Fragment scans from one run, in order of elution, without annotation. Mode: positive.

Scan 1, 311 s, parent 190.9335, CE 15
strong (>30%): 178.0584 168.9245 168.9051 159.0682 158.1081 152.9649 149.0243 148.0903 138.0653 135.0359 129.0701 128.0642 121.0764 114.0158 112.9682 110.0753 107.0510 104.0615

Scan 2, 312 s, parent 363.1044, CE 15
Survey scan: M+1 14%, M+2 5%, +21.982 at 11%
strong (>30%): 360.3870 355.3996 317.1489 309.7620 302.1371 294.2390 287.8482 216.7767 215.0004 213.8622 209.8768 194.0308 174.9299 167.0159 157.9790 130.9268 128.1441 121.8856

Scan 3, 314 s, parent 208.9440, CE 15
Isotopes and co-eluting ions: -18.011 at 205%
strong (>30%): 187.0039 169.9036 167.9919 160.9903 152.0608 147.1042 137.0563 134.9072 132.9042 131.0510 116.0466 113.0217 110.9750
medium (5-30%): 205.0161 189.9931 184.9936 169.0650 121.0287

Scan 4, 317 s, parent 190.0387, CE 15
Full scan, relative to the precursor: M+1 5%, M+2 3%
strong (>30%): 179.7816 173.1812 171.0107 170.8783 169.9774 168.0003 160.7987 147.1186 145.8531 136.9120 129.0704 127.9761 124.9938 122.8762 117.0626 116.8997 107.0553 105.0062

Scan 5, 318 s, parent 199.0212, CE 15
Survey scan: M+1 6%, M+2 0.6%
strong (>30%): 192.8749 173.0590 156.9781 135.9912 123.1194 117.9360 115.9627 113.9611
medium (5-30%): 152.0630 120.9526

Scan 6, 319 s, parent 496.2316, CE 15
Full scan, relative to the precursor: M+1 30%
strong (>30%): 496.2317 321.2030 320.2027
medium (5-30%): 400.1535 324.1776 323.1821 315.7701 302.1884 299.9105 275.0641 269.9796 256.9297 247.0108 243.1137 227.1867 219.0133 216.1388 204.2216

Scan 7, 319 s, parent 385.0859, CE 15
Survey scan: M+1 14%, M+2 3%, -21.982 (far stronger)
strong (>30%): 343.1445 329.2023 325.8022 302.1208 298.8097 298.0359 296.1184 286.9530 257.9839 243.0014 226.1050 217.1057 213.1613 210.0610 203.1023 178.9782 176.1055 109.9893

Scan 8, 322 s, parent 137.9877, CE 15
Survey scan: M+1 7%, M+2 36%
strong (>30%): 122.7329 115.0549 114.9898 102.0077

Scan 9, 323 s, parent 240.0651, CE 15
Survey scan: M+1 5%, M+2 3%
strong (>30%): 236.8643 199.0702 199.0425 197.1353 185.9272 175.0760 172.0852 168.9175 166.0767 156.8915 155.0783 149.9043 135.0790 131.9530 119.9657 115.0568 110.9701 105.0693

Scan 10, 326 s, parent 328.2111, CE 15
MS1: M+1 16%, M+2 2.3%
strong (>30%): 209.8727
medium (5-30%): 263.9026 249.8318 249.8260 247.8928 246.8928 245.8959 243.1661 232.0881 227.8881 227.8798 226.8970 211.8689 193.8694 172.0975 161.9633 125.0940 110.9770

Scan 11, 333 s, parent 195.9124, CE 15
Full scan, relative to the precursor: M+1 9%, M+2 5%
strong (>30%): 168.0785 157.0665 153.9952 149.0416 143.0422 142.0780 141.0692 140.0715 131.0518 113.9647
medium (5-30%): 190.8468 143.8596 117.9335

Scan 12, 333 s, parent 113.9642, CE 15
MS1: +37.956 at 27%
strong (>30%): 109.6929

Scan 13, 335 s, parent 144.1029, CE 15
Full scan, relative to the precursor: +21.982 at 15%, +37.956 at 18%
strong (>30%): 144.1029
medium (5-30%): 129.0700 127.0547 117.0699 115.0567

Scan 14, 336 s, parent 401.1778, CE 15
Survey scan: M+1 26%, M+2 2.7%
strong (>30%): 361.2029 300.1372 293.0401 289.8673 283.1697 276.0759 251.0668 233.9990 226.1052 217.1234 210.1818 194.9780 157.0766 153.0681 144.9567 115.0537 113.0263 110.9767

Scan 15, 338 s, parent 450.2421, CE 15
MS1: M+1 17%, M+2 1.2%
strong (>30%): 450.2448 277.1701 276.1585 123.0439
medium (5-30%): 350.3040 311.0352 278.1765 277.1584 277.1364 274.1437 251.2413 240.1775 152.1080 141.0180 138.0918 130.0757 124.0500 112.0747

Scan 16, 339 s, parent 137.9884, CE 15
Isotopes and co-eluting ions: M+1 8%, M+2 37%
strong (>30%): 119.0492 116.4173

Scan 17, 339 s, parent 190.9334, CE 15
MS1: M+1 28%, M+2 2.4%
strong (>30%): 163.0567 160.9382 154.1576 150.9149 133.0687 118.9213 105.0716 103.0553
medium (5-30%): 162.0495 148.0848 116.0521 108.9590

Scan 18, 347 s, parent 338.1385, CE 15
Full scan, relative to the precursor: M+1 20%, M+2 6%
strong (>30%): 338.1385 268.1220 259.0987 257.1596 239.0584 201.0103 197.0847 193.9899 175.1219 173.0653 163.1127 159.1163 155.0893 138.0553 125.9777 113.9425 111.9644 108.0834

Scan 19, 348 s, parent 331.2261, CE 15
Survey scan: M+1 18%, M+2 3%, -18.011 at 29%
strong (>30%): 331.2233 313.2138 312.1860 272.2057 253.1926 250.8405 249.8346 235.8477 225.9663 218.8436 215.1487 193.1008 173.8712 167.9145 159.1181 153.0702 147.1184 131.0858

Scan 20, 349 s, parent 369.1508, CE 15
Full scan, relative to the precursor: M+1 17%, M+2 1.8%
strong (>30%): 369.1516 325.1420 311.9929 288.0750 278.8547 194.1210 193.1243 193.1156 175.1493 175.1159 175.1093 172.9360 155.0886 134.1051 131.0658 109.1015 107.0847 104.1112

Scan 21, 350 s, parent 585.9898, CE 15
strong (>30%): 536.7858 528.1812 487.6734 434.1032 421.7177 411.1672 394.2084 391.1276 367.1294 349.1434 334.2007 302.2126 280.1239 268.2762 242.0549 204.0842 173.1256 129.1034

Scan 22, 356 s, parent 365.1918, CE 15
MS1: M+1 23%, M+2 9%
strong (>30%): 357.1351 327.1084 276.0022 275.0872 237.0910 231.8758 229.1195 213.9592 191.1033 189.9939 187.1389 184.9927 182.9443 155.0863 141.0698 135.0830 125.0606 115.0535

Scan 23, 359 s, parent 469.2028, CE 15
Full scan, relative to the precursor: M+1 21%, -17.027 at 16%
strong (>30%): 165.0913
medium (5-30%): 261.1476 166.0938 137.0964
weak (<5%): 243.1412 109.1009

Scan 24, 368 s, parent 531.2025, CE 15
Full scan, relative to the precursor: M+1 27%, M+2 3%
strong (>30%): 524.1979 491.3285 418.1120 395.1666 372.0891 359.1875 359.1473 355.1623 354.1748 343.3262 275.0946 266.1550 232.0216 173.1337 161.0252 147.9440 140.1670 105.0741

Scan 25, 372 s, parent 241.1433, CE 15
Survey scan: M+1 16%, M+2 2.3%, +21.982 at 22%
strong (>30%): 227.1419 227.0323 201.0577 200.1169 200.0591 199.0548 165.0727 160.9918 155.0845 155.0443 145.1187 145.0790 132.9943 130.0807 130.0754 128.0617 123.0102 105.0693

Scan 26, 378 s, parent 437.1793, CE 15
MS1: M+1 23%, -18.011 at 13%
strong (>30%): 165.0915
medium (5-30%): 305.1034 261.1461 243.1384 166.0956 137.0965
weak (<5%): 306.1047 263.0900 259.1328 241.0859 215.1069 203.1101 175.0741 163.0764 135.0811 122.0741 119.0879 109.1026

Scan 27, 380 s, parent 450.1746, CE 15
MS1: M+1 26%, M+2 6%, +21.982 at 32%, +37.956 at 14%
strong (>30%): 278.1513 165.0909 164.0829
medium (5-30%): 260.1393 242.1299 232.1473 231.1005 227.1042 217.1240 215.1091 213.1288 205.1207 177.0903 152.0821 137.0963 136.0887 121.0656
weak (<5%): 277.1760

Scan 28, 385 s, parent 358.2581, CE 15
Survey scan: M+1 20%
strong (>30%): 358.2608 344.1678 306.1216 301.1392 299.1596 266.1212 240.0945 230.1137 194.0788 185.0596 184.1173 179.0842 164.0205 161.0260 156.0833 144.1009 117.0713 109.1031

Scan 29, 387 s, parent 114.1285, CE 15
strong (>30%): 108.9324

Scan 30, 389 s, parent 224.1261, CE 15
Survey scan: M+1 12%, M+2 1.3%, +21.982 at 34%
strong (>30%): 210.1312 195.1182 193.1008 181.1248 165.0697 154.0806 145.0158 133.0434 129.0684 107.0844 104.0566
medium (5-30%): 205.0865 151.0840 151.0410 143.0826 128.0618 109.0251 105.0692

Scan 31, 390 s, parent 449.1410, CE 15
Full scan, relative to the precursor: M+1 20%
strong (>30%): 273.1098
medium (5-30%): 449.1422 387.7416 277.1415 274.1126 174.8283
weak (<5%): 400.8020 366.2769 277.1782 275.1180 235.0407 233.0273 217.0335 210.9773 161.1320 135.0824 114.0445 112.0918

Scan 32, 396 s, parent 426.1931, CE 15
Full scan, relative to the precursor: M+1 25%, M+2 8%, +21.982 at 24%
strong (>30%): 165.0914
medium (5-30%): 301.1802 283.1727 269.1902 217.1248 204.1098 203.1068 199.1126 189.0889 170.1058 167.0946 166.0945 161.0986 149.0990 149.0954 145.1037 137.0958 119.0841

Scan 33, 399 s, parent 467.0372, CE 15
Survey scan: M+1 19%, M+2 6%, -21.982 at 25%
strong (>30%): 467.0341 387.0809 134.0885
medium (5-30%): 388.0824 291.1532
weak (<5%): 448.1764 429.2592 400.0299 357.0716 341.0227 293.2534 293.1730 265.1351 243.0456 213.1595 180.0744 173.1321 149.1817

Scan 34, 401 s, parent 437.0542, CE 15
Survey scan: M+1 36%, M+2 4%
strong (>30%): 265.1397 264.1629 263.1616 261.1822 261.1465
medium (5-30%): 308.0164 296.0618 294.0508 282.0524 279.1411 263.1237 262.1467 259.1650 217.0283 169.9652 147.1200 133.1047 132.9955

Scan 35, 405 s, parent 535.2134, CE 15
strong (>30%): 359.2188
medium (5-30%): 360.2221
weak (<5%): 363.2478 361.2248 341.2075

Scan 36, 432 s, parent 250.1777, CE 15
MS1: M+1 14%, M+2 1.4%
strong (>30%): 224.9622 221.8973 218.7544 214.1685 190.9283 186.9131 180.0968 169.9127 169.1432 165.9781 156.0947 152.1427 149.9070 149.9016 137.9031 135.1151 125.9363 118.9008

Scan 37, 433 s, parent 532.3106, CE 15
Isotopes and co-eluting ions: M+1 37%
strong (>30%): 409.1353 359.2172
medium (5-30%): 532.3085 500.7107 469.8227 448.8498 427.1435 360.2255 360.2165 357.2403 357.2046 351.2689 311.1656 303.1128 263.8444 227.1096 161.1310 136.9223

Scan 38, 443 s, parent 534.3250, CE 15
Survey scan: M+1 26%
strong (>30%): 534.3232 439.1468 223.0258 195.9597 143.0881
medium (5-30%): 433.2375 361.2385 361.2285 359.3599 357.2023 337.0766 335.1241 326.8746 271.7700 191.1399 187.1510 184.0734 134.1044

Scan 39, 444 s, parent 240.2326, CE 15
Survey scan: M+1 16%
strong (>30%): 240.2299 232.2794 228.1201 225.1261 221.9305 210.0473 188.7726 182.0674 170.0694 169.1025 168.0902 142.0759 134.0671 133.9194 129.0737 109.9933 109.1018 105.9921

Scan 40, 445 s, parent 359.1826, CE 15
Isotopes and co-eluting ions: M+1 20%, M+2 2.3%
strong (>30%): 359.1838
medium (5-30%): 342.1738 341.1721
weak (<5%): 343.1784 317.1402 273.0426 269.1875 259.1321 248.1423 234.0771 229.1214 220.1661 215.0990 200.1511 169.1038 145.9700 124.0477 122.0721

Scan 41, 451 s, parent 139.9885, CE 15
strong (>30%): 125.9130 115.0545 112.2628

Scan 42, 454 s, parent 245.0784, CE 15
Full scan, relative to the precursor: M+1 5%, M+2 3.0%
strong (>30%): 173.0999 171.0393 161.0918 161.0618 159.1166 145.0659 144.1818 144.0805 135.0804 134.0634 133.0988 133.0493 132.0966 130.9088 130.0615 128.0639 124.0879 105.0693

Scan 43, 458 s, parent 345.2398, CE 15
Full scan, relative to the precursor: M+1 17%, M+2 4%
strong (>30%): 290.8572 288.0685 273.1696 263.0628 259.1757 250.1182 228.1808 205.1133 203.1428 191.0740 170.0660 169.1033 162.1375 124.9938 119.0881
medium (5-30%): 330.1428 254.2524 201.1042

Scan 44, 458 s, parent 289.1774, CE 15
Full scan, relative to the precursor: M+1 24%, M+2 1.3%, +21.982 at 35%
strong (>30%): 248.2145 227.1097 212.0865 207.0741 200.1139 189.0896 174.1027 173.0604 172.0871 165.0897 163.1130 159.1166 132.0912 131.0844 124.9317 119.0877 107.0500 106.0888

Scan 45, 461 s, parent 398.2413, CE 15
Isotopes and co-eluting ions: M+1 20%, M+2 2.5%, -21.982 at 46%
strong (>30%): 398.2413
weak (<5%): 398.3236

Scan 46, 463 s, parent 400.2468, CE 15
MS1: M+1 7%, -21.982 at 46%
strong (>30%): 400.2473
weak (<5%): 398.2460 387.8959 384.8911 382.1791 360.4023 334.2515 275.1309 241.8392 226.1493 201.1678 188.9181 184.8880 151.0771 149.0983 131.0869 120.0875

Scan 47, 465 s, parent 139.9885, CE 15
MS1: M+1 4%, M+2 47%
strong (>30%): 124.1269

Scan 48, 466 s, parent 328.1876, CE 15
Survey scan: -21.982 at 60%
strong (>30%): 290.7162 286.3135 270.7979 268.2584 263.0252 259.1306 241.1539 231.8190 227.8792 225.0934 209.8729 204.1105 201.8975 199.1010 185.1334 176.8541 161.8676 115.0500

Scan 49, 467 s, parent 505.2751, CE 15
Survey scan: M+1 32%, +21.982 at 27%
strong (>30%): 505.2821 489.0889 473.3111 467.0422 429.2100 420.7839 412.7338 407.7635 402.1706 383.0985 377.1962 332.2028 329.2504 236.0820 202.0788 186.0176 185.1720 135.0336

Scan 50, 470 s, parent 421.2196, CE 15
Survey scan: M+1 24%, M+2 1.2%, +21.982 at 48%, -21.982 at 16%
strong (>30%): 421.2205 402.2319 380.2247 360.1619 330.1863 326.9468 296.8595 269.1875 262.1257 249.1441 215.0425 213.0223 191.1074 165.0866 162.1318 148.0831 132.9938 132.0922

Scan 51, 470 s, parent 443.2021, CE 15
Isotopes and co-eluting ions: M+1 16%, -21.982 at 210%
strong (>30%): 443.1960 424.2049 404.2161 383.2149 381.2397 327.2935 325.2724 320.0345 311.0522 269.0891 250.3067 210.9190 203.1177 203.1101 192.9293 172.0841 171.1136 143.0852

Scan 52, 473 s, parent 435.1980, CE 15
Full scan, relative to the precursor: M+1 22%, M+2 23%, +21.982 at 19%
strong (>30%): 435.1987 429.8593 424.0773 355.3087 352.3652 342.9030 330.1218 303.9063 281.0435 259.7187 259.1650 251.0805 175.8627 162.1680
medium (5-30%): 347.2800 330.0552 302.9188 268.8807

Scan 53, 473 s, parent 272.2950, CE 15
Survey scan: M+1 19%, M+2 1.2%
strong (>30%): 244.2156 213.8428 192.9198 173.0305 135.1188 120.0288 109.1014
medium (5-30%): 238.1368 234.0401 218.1269 213.1257 188.1037 185.1333 169.1008 128.0616 121.9195 115.0540 113.9388

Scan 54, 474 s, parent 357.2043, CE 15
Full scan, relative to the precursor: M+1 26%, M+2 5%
strong (>30%): 357.2044 319.1562 313.9218 284.9660 267.2133 258.8260 241.0600 212.0166 211.9869 210.0858 203.0037 140.9593 135.0449 108.9273
medium (5-30%): 298.3102 271.1625 156.1738 142.0779

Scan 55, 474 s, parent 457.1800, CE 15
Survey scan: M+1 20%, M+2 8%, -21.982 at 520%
strong (>30%): 434.3464 371.6674 371.2114 337.1133 318.8459 297.9601 282.1504 281.1978 281.1523 263.1596 257.0407 220.9748 207.1712 195.0686 191.9559 189.2366 184.8884 179.0213

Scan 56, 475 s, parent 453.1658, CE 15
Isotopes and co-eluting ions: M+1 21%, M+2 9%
strong (>30%): 414.2728 413.2643 410.8966 409.1934 263.8100 253.9735 213.1212 199.1165 192.0471 112.9886
medium (5-30%): 415.2054 338.1123 323.8322 298.2733 199.1456 189.0205 163.1491 123.1145

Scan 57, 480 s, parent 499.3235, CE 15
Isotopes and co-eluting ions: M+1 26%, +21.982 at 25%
strong (>30%): 467.1063 458.2084 445.2612 407.1508 359.9243 330.1005 323.1978 321.1625 315.1731 293.0378 263.8479 234.7558 220.9806 215.1697 204.0739 199.0208 132.0939 121.0292

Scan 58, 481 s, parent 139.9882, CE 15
strong (>30%): 135.0629 129.9454 123.1213 119.8689 118.1062 115.0544 110.9123 107.1211

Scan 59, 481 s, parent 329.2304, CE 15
strong (>30%): 329.2293
medium (5-30%): 300.2091 286.1140 275.1300 239.1196 228.9730 219.9356 214.0699 205.0222 195.0482 184.0870 178.0743 171.1164 165.0529 141.0013 140.0632 120.8815 104.9327

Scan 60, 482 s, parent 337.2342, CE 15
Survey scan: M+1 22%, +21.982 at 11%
strong (>30%): 337.2330
medium (5-30%): 322.2643 309.0664 293.2434 233.1316 225.1620 221.1106 213.1362 211.8549 203.1485 191.0368 187.0821 180.0968 175.1474 141.0689 127.0365 114.9607 105.0719

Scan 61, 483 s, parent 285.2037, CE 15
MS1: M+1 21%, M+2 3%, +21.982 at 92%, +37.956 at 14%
strong (>30%): 269.0922 265.1589 229.1444 229.0521 225.1653 215.8933 207.0013 203.8598 202.0756 184.1108 181.0483 180.0733 171.1136 161.0585 141.0713 131.0516 114.0924 103.0559

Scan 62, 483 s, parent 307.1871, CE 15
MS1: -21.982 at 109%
strong (>30%): 307.1846 280.2647 224.1041 224.0615 221.1333 215.1133 209.8729 207.8875 206.8662 170.1030 167.1063 166.0846 161.1316 160.0902 159.1044 151.1475 140.9547 139.1675

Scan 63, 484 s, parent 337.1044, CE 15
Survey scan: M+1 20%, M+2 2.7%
strong (>30%): 337.1071 337.1010
medium (5-30%): 333.6827 325.2846 306.3157 297.0338 287.1731 279.0482 268.2388 255.8403 229.0303 211.8915 206.8730 200.8630 185.9015 165.9894 145.8546 126.8914

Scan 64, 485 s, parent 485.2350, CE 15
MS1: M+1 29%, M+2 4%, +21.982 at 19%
strong (>30%): 485.2379 467.2186 437.7190 416.0514 376.2013 349.2615 276.1804 231.0984 162.9110 109.9618
medium (5-30%): 457.2319 388.2192 370.3699 309.2009 309.1817 282.8781 255.2363 228.1122

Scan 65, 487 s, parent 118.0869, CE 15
strong (>30%): 118.0874

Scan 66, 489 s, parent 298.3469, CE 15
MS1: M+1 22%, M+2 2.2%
strong (>30%): 298.3426 242.1500 227.0837 219.0234 189.0603
medium (5-30%): 266.2388 265.8396 234.8978 231.9267 228.9082 213.7553 211.2213 204.7626 186.2222 175.9068 174.8568 158.1931 115.9680

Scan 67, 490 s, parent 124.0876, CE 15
strong (>30%): 124.0876 101.3115

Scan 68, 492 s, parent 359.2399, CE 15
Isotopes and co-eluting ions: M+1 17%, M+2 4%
strong (>30%): 359.2407
weak (<5%): 356.0912 345.3005 338.1723 334.8450 332.7352 331.3549 329.2021 327.3571 319.6678 308.3136 294.2695 264.3219 259.2878 242.2592 239.1360 108.9953 105.8458

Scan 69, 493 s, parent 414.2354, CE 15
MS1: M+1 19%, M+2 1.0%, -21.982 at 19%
strong (>30%): 414.2322 388.4375 312.0570 286.9590 285.1964 254.9211 144.0017
medium (5-30%): 407.0600 399.2040 390.9331 386.1549 288.9199 239.0129 234.9270 190.8162 171.1137 155.9063 121.8688

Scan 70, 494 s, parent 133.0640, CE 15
strong (>30%): 130.9567 119.0334 115.9626 106.9821 106.0408

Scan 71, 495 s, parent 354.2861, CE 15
strong (>30%): 337.1465 326.9622 293.0535 273.8285 268.9738 258.1821 256.8328 242.8650 210.1285 199.1503 197.0598 182.0090 168.8834 166.8883 164.8743 136.8772 120.8838 109.0263

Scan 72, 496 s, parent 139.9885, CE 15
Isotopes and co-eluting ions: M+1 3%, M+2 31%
strong (>30%): 136.8388 129.8350 128.8556 117.0678 114.8458 113.9634 113.9154 112.9351 111.0863 110.1024 103.8994
medium (5-30%): 119.9330 114.0777

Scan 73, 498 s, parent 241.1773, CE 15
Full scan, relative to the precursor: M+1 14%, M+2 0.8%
strong (>30%): 195.0664 173.0862 167.0858 144.0803 105.0356

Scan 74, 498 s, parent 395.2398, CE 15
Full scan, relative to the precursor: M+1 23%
strong (>30%): 379.6526 357.1472 306.1233 290.9436 280.0776 276.8230 238.0614 236.9984 188.0849 184.8900 175.9444 132.8972

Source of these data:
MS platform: Waters SYNAPT G2-S
